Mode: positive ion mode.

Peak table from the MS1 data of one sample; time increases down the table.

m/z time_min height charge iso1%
658.592 17.25 3.9e1 - -
647.591 17.25 3.7e1 - -
652.637 17.25 3.6e1 - -
534.468 17.25 3.6e1 - -
496.456 17.25 2.8e1 - -
617.544 17.25 2.5e1 - -
414.250 17.25 1.4e1 - -
136.028 17.25 1.3e1 - -
630.545 17.26 5.3e1 - -
623.395 17.26 5.1e1 - -
676.625 17.26 3.6e1 - -
506.443 17.26 2.9e1 - -
464.396 17.26 1.6e1 - -
687.602 17.26 1.5e1 - -
648.606 17.27 6.6e1 - -
442.287 17.27 5.7e1 - -
273.155 17.27 5.3e1 - -
129.992 17.27 3.6e1 - -
533.449 17.27 2.6e1 - -
651.630 17.27 2.5e1 - -
720.659 17.27 1.7e1 - -
860.568 17.27 1.3e1 - -
662.619 17.28 4.8e1 - -
674.609 17.28 4.1e1 - -
593.534 17.28 3.7e1 - -
551.502 17.28 3.0e1 - -
624.601 17.28 5.7e1 - -
650.610 17.28 5.3e1 - -
522.463 17.28 4.3e1 - -
565.506 17.28 3.3e1 - -
775.470 17.28 2.3e1 - -
589.501 17.28 2.2e1 - -
570.440 17.28 1.9e1 - -
217.099 17.28 1.9e1 - -
648.594 17.29 6.3e1 - -
609.575 17.29 4.4e1 - -
664.618 17.29 3.6e1 - -
633.558 17.29 2.9e1 - -
684.597 17.29 2.5e1 - -
716.660 17.29 2.3e1 - -
708.681 17.29 2.0e1 - -
521.459 17.29 1.8e1 - -
622.584 17.30 6.7e1 - -
540.515 17.30 4.5e1 - -
638.611 17.30 4.5e1 - -
586.492 17.30 2.9e1 - -
704.646 17.30 2.7e1 - -
457.289 17.30 2.5e1 - -
700.628 17.30 2.5e1 - -
464.396 17.30 1.6e1 - -
646.582 17.31 6.3e1 - -
588.516 17.31 4.6e1 - -
677.640 17.31 2.3e1 - -
637.401 17.31 1.9e1 - -
538.499 17.32 5.9e1 1 43
581.539 17.32 3.8e1 - -
652.625 17.32 3.6e1 - -
619.552 17.32 3.6e1 - -
663.620 17.32 3.0e1 - -
629.550 17.32 2.1e1 - -
773.757 17.32 1.5e1 - -
170.098 17.32 1.2e1 - -
604.538 17.33 7.4e1 - -
524.488 17.33 5.2e1 - -
548.483 17.33 4.3e1 - -
229.137 17.33 4.1e1 - -
688.611 17.33 3.7e1 - -
565.517 17.33 3.3e1 - -
642.548 17.33 2.9e1 - -
692.654 17.33 2.8e1 - -
558.465 17.33 2.6e1 - -
603.542 17.33 2.5e1 - -
672.594 17.34 4.1e1 - -
548.490 17.34 3.9e1 - -
537.486 17.34 2.9e1 - -
549.476 17.34 2.3e1 - -
480.425 17.34 2.0e1 - -
691.642 17.34 1.6e1 - -
647.446 17.34 1.3e1 - -
413.253 17.34 5.0e1 - -
635.591 17.34 4.2e1 - -
147.934 17.34 2.0e1 - -
186.152 17.34 1.7e1 - -
430.889 17.35 5.9e1 - -
568.545 17.35 5.4e1 - -
676.612 17.35 4.8e1 - -
498.477 17.35 2.4e1 - -
569.558 17.35 2.3e1 - -
509.450 17.35 2.1e1 - -
470.442 17.35 2.1e1 - -
708.693 17.35 1.6e1 - -
527.515 17.35 1.4e1 - -
554.532 17.36 5.3e1 - -
607.562 17.36 4.8e1 - -
959.512 17.36 3.7e1 - -
469.902 17.36 3.6e1 - -
637.603 17.36 3.1e1 - -
714.633 17.36 2.3e1 - -
355.267 17.36 1.7e1 - -
700.514 17.36 1.3e1 - -
